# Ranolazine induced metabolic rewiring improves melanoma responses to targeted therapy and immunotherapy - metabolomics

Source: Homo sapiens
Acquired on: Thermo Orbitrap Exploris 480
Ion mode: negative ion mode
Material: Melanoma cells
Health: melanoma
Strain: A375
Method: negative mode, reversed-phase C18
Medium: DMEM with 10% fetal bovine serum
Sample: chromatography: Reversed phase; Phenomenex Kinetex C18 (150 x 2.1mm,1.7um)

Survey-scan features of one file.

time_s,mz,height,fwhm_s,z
185,317.251,7.1e4,3,-
185,599.509,7.0e4,3,-
185,212.979,6.6e4,2,-
185,759.507,6.3e4,9,-
185,429.244,6.3e4,3,-
185,287.114,5.5e4,7,-
186,614.358,4.1e5,8,-
186,913.581,3.6e5,3,-
186,653.459,2.3e5,13,-
186,704.569,2.3e5,18,-
186,561.438,1.7e5,2,-
186,291.210,1.7e5,2,-
186,590.339,1.5e5,5,-
186,399.252,1.4e5,2,1
186,898.816,1.2e5,2,-
186,325.079,9.5e4,4,-
186,570.331,8.7e4,2,-
186,647.306,8.3e4,4,-
186,487.268,8.2e4,8,-
186,808.513,8.0e4,2,-
186,241.073,7.1e4,2,-
186,273.135,6.9e4,2,-
186,674.485,5.8e4,3,-
186,287.994,5.5e4,3,-
186,158.950,5.3e4,2,-
186,496.320,6.9e4,3,-
186,513.365,6.5e4,9,-
186,229.108,6.0e4,6,-
186,138.020,5.8e4,5,-
187,95.728,9.4e4,2,-
187,185.118,5.8e4,4,-
187,562.441,5.6e4,5,-
187,174.887,8.1e4,12,-
187,342.178,6.7e4,5,-
187,681.480,5.9e4,3,-
187,538.388,5.9e4,10,-
187,137.941,5.6e4,11,-
187,119.947,1.6e5,12,-
187,179.056,7.1e4,5,-
188,611.526,1.2e5,3,1
188,755.642,9.4e4,3,1
188,559.471,6.7e4,2,-
188,162.914,5.6e4,14,-
188,157.052,4.9e5,1,-
188,171.067,4.6e5,2,-
188,159.067,2.4e5,1,-
188,185.082,8.3e4,2,-
188,153.869,6.3e4,8,-
188,611.544,6.3e5,2,1
188,639.557,2.4e5,5,-
188,377.237,2.3e5,2,1
188,363.252,1.6e5,2,-
188,146.966,1.1e5,12,-
188,349.236,7.8e4,2,-
188,392.317,7.1e4,3,-
188,317.225,6.5e4,2,-
188,189.059,6.0e4,3,-
188,155.002,2.8e5,23,-
188,227.401,2.3e5,2,-
188,121.030,1.6e5,6,-
188,339.207,7.8e4,2,-
189,194.049,1.6e5,4,-
189,747.518,1.1e5,1,-
189,362.283,8.0e4,2,-
189,171.048,7.9e4,13,-
189,97.328,7.0e4,2,-
189,612.385,5.5e4,3,-
190,670.299,7.0e4,3,-
190,229.067,7.0e4,6,-
190,121.944,6.5e4,8,-
190,255.087,5.8e4,5,-
190,257.139,5.2e4,4,-
191,640.561,9.9e4,2,-
191,131.990,6.8e4,23,-
191,342.178,6.4e4,3,-
191,98.730,9.1e4,4,-
191,104.331,7.5e4,2,-
191,429.213,4.2e5,2,-
191,458.229,4.0e5,1,-
191,420.296,1.5e5,2,-
191,585.360,7.1e4,6,-
191,271.119,5.4e4,2,-
191,98.320,5.3e4,2,-
191,411.234,5.2e4,2,-
192,102.957,9.2e4,8,-
192,307.264,7.8e4,2,-
192,341.174,5.9e5,12,-
192,365.219,4.8e5,11,1
192,106.041,4.3e5,2,-
192,132.900,4.3e5,1,-
192,221.121,4.1e5,21,-
192,98.619,2.6e5,6,-
192,137.892,2.4e5,4,-
192,679.546,2.4e5,11,1
192,343.171,2.3e5,12,-
192,393.295,1.7e5,3,-
192,114.020,1.3e5,5,-
192,680.478,1.2e5,4,-
192,417.205,1.1e5,1,-
192,733.503,1.1e5,6,-
192,98.731,1.1e5,5,-
192,425.185,9.9e4,10,-
192,143.108,9.4e4,12,-
192,84.009,8.1e4,2,-
192,175.080,7.1e4,2,-
192,259.013,6.9e4,10,-
192,97.328,6.9e4,3,-
192,215.033,6.6e4,5,-
192,126.905,6.5e4,14,-
192,138.020,6.0e4,5,-
192,127.040,5.9e4,6,-
192,179.056,5.8e4,2,-
192,808.514,5.7e4,4,-
192,760.512,5.4e4,8,-
192,849.669,5.4e4,4,-
192,181.018,5.2e4,2,-
193,305.197,3.0e5,11,-
193,248.080,9.5e4,2,-
193,421.148,8.7e4,4,-
193,111.000,6.6e4,13,-
193,969.569,6.2e4,5,1
193,538.387,5.6e4,5,-
193,227.399,3.1e5,2,-
193,125.900,6.1e4,8,-
193,185.082,6.4e4,5,-
193,521.397,6.0e4,3,-
193,141.924,5.8e4,2,-
194,98.025,5.6e4,3,-
195,92.928,1.1e5,6,-
195,94.925,8.5e4,7,-
195,599.544,1.1e5,2,-
195,306.201,5.9e4,7,-
196,269.249,6.6e5,3,-
196,351.203,1.9e5,9,-
196,654.462,1.2e5,6,-
196,104.330,1.0e5,7,-
196,196.028,1.0e5,2,-
196,351.252,5.6e4,2,-
196,453.271,5.5e4,6,-
196,429.244,6.3e4,2,-
196,114.936,5.8e4,2,-
196,647.306,5.5e4,2,-
196,677.550,6.4e5,9,1
196,823.645,1.1e5,2,1
196,731.436,8.1e4,2,-
197,159.939,4.0e5,25,-
197,755.527,9.7e4,3,1
197,688.581,8.0e4,7,-
197,240.077,8.0e4,2,-
197,240.081,7.5e4,2,-
197,221.067,6.6e4,2,-
197,172.958,6.5e4,8,-
197,257.103,5.6e4,2,-
197,104.581,5.3e4,4,-
197,614.545,2.9e5,5,-
197,248.973,2.4e5,51,-
197,168.034,8.9e4,4,-
197,98.819,5.5e4,2,-
197,98.320,1.8e5,2,-
197,418.344,1.7e5,5,-
197,418.340,1.1e5,4,-
198,515.432,8.5e4,9,-
198,400.307,6.4e5,6,1
198,104.331,3.8e5,6,-
198,79.513,1.7e5,2,-
198,100.827,1.6e5,3,-
198,260.129,8.1e4,7,-
198,98.320,2.4e5,1,-
198,617.482,2.1e5,9,-
198,683.583,2.1e5,2,1
198,873.650,1.8e5,4,1
198,831.694,1.5e5,4,1
198,395.261,1.4e5,2,-
198,701.540,9.8e4,3,-
198,79.624,8.6e4,1,-
198,98.819,8.5e4,3,-
198,561.365,7.3e4,3,-
198,133.992,7.2e4,4,-
199,420.296,4.4e5,4,1
199,203.082,2.6e5,5,-
199,757.566,9.3e4,3,-
199,787.672,7.0e4,3,-
199,641.573,5.7e5,4,-
199,477.289,1.5e5,6,-
199,851.556,9.2e4,5,-
199,611.330,8.6e4,6,-
199,104.582,7.1e4,8,-
199,125.900,5.3e4,8,-
199,227.401,5.9e5,4,-
199,683.565,1.8e5,2,-
199,478.293,9.2e4,2,-
199,168.989,7.9e4,12,-
199,78.919,7.8e4,13,-
199,495.245,7.5e4,2,-
200,227.398,3.6e5,5,-
200,585.510,8.3e4,2,-
200,535.403,5.8e4,1,-
200,145.051,5.4e4,2,-
200,106.041,5.3e5,2,-
200,455.232,2.9e5,1,-
200,911.565,1.2e5,1,-
200,160.937,1.0e5,8,-
200,376.279,7.1e4,6,-
200,849.550,6.3e5,5,1
200,533.352,3.9e5,10,-
200,569.329,3.7e5,1,-
200,785.670,3.3e5,4,1
200,194.049,2.8e5,8,-
200,642.576,2.2e5,6,-
200,403.292,1.8e5,2,-
200,449.295,1.6e5,2,-
200,618.485,1.2e5,6,-
200,645.450,8.9e4,5,-
200,298.156,7.2e4,2,-
200,266.151,7.1e4,7,-
200,84.009,6.8e4,8,-
200,313.165,6.6e4,10,-
200,171.066,5.9e4,2,-
200,98.619,5.4e4,6,-
201,158.912,8.5e4,9,-
201,351.251,7.1e4,2,-
201,417.298,1.5e5,3,-
201,198.932,9.3e4,4,-
201,756.530,1.1e5,4,-
201,117.019,8.8e4,2,-
202,118.927,6.9e5,9,-
202,775.550,2.7e5,5,1
202,377.290,1.6e5,2,-
202,399.252,1.1e5,5,-
202,538.377,6.0e4,1,-
202,173.118,5.6e4,2,-
202,451.292,5.5e4,5,-
202,173.082,5.3e4,2,-
202,501.416,5.2e4,2,-
202,137.987,9.2e4,4,-
202,398.258,8.4e4,5,-
202,515.282,7.7e4,5,-
202,673.482,7.0e4,2,-
202,536.406,7.0e4,2,-
202,293.179,6.8e4,13,-
202,133.992,5.6e4,5,-
202,279.127,5.3e4,3,-
202,465.307,8.2e4,5,-
202,96.960,7.9e4,1,-
203,309.174,5.5e4,1,-
203,411.234,5.9e4,8,-
203,612.385,5.8e4,5,-
203,131.990,6.5e4,12,-
203,398.283,5.9e4,2,-
203,404.328,5.7e4,4,-
204,441.263,1.9e5,5,-
204,571.326,1.3e5,2,-
204,551.363,8.5e4,7,-
204,237.098,7.7e4,4,-
204,417.356,7.0e4,2,-
204,521.397,6.9e4,5,-
204,221.067,5.8e4,9,-
204,885.550,6.7e5,2,-
204,512.362,5.8e5,25,-
204,443.242,5.4e5,2,1
204,701.594,4.6e5,8,1
204,679.546,4.5e5,3,1
204,485.272,4.1e5,1,1
204,593.373,3.9e5,14,1
204,429.213,3.9e5,1,-
204,653.459,3.4e5,2,-
204,180.034,3.2e5,28,-
204,135.895,3.1e5,6,-
204,611.384,2.0e5,1,-
204,104.331,2.0e5,3,-
204,755.527,2.0e5,2,-
204,365.164,1.9e5,12,-
204,199.007,1.7e5,2,-
204,655.456,1.6e5,2,1
204,534.354,1.4e5,11,-
204,68.996,1.4e5,12,-
204,823.645,1.4e5,5,-
204,570.331,1.3e5,3,-
204,295.264,1.2e5,3,-
204,393.256,1.1e5,3,-
204,461.203,1.0e5,2,-
204,653.573,9.9e4,2,-
204,901.582,9.8e4,4,-
204,478.294,9.4e4,4,-
204,377.299,9.0e4,1,-
204,731.436,8.5e4,4,-
204,196.028,8.5e4,15,-
204,688.581,7.8e4,6,-
204,158.082,7.8e4,3,-
204,298.156,7.5e4,8,-
204,597.368,7.4e4,8,1
204,149.995,7.2e4,15,-
204,93.001,7.2e4,2,-
204,787.674,6.3e4,2,-
204,100.827,6.2e4,2,-
204,874.653,6.0e4,3,-
204,196.025,5.6e4,4,-
204,213.150,5.4e4,4,-
204,279.164,5.3e4,2,-
204,145.052,6.5e5,2,-
204,131.036,5.6e5,1,-
204,90.010,4.1e5,1,-
204,65.015,3.7e5,1,-
204,157.051,2.0e5,1,-
204,421.149,1.1e5,2,-
204,69.009,6.5e4,2,-
204,509.349,5.7e4,2,-
204,240.077,8.5e4,13,-
205,403.324,1.5e5,4,-
205,417.347,7.2e4,4,-
205,427.322,5.3e4,3,-
206,580.361,5.9e4,5,-
206,367.215,5.2e4,13,-
207,393.295,1.4e5,8,1
207,160.937,8.8e4,2,-
207,172.958,9.3e4,11,-
207,269.212,5.4e4,7,-
208,446.170,1.0e5,18,-
208,449.340,6.6e5,3,1
208,678.553,5.5e5,4,-
208,365.247,5.1e5,16,1
208,614.358,4.1e5,6,1
208,875.566,3.5e5,6,1
208,821.647,2.8e5,6,1
208,397.254,2.8e5,13,-
208,429.213,2.7e5,1,1
208,467.287,2.6e5,16,-
208,704.569,2.4e5,8,1
208,459.369,1.8e5,3,1
208,535.403,1.6e5,6,1
208,596.348,1.4e5,7,1
208,647.307,1.4e5,1,-
208,654.462,1.3e5,2,-
208,824.647,1.1e5,2,-
208,680.478,9.2e4,6,-
208,298.070,8.4e4,2,-
208,443.259,7.5e4,3,-
208,168.034,7.2e4,8,-
208,407.266,7.1e4,1,-
208,656.459,6.2e4,4,-
208,760.512,6.1e4,2,-
208,585.528,6.1e4,8,-
208,479.118,6.1e4,4,-
208,241.074,5.6e4,8,-
208,516.391,5.2e4,2,-
208,65.260,5.2e4,4,-
208,539.326,5.2e4,5,-
208,299.099,3.4e5,18,-
208,285.083,2.0e5,13,-
208,425.185,1.4e5,10,-
208,424.274,8.9e4,5,-
208,80.975,7.6e4,3,-
208,215.033,6.9e4,9,-
208,179.056,6.2e4,11,-
208,302.073,7.6e4,7,-
208,299.045,5.4e4,11,-
209,392.284,5.4e4,13,-
209,429.244,6.5e4,9,-
209,538.377,6.1e4,10,-
209,848.666,5.6e4,8,-
210,106.040,2.7e5,1,-
210,157.052,4.5e5,1,-
210,159.067,4.1e5,1,-
210,171.067,3.5e5,2,-
210,68.014,1.9e5,2,-
210,66.010,1.9e5,2,-
210,143.991,1.4e5,12,-
210,143.036,1.1e5,1,-
210,119.036,1.1e5,2,-
210,169.052,9.5e4,2,-
210,173.083,8.8e4,1,-
210,121.944,8.8e4,8,-
210,96.009,6.5e4,1,-
211,367.244,1.5e5,15,-
211,129.976,5.4e4,12,-
211,134.897,5.3e4,2,-
211,631.341,3.9e5,2,1
211,655.385,3.8e5,2,1
211,146.966,1.3e5,9,-
211,658.360,1.0e5,2,1
211,418.344,6.7e4,10,-
211,343.267,6.6e4,5,-
212,641.370,1.7e5,2,1
212,470.261,1.0e5,9,-
212,544.450,8.0e4,6,-
212,713.300,7.2e4,3,1
212,369.301,7.1e4,3,-
212,118.927,6.7e5,2,-
212,106.041,4.3e5,1,-
212,487.268,5.4e4,12,-
213,161.914,3.1e5,18,-
213,119.947,2.4e5,12,-
213,821.187,5.9e4,4,-
214,94.925,2.0e5,15,-
214,239.060,2.7e5,5,-
214,793.168,2.2e5,4,-
214,794.169,1.8e5,3,-
214,165.041,1.7e5,3,-
214,795.166,1.7e5,4,1
214,223.028,1.1e5,4,-
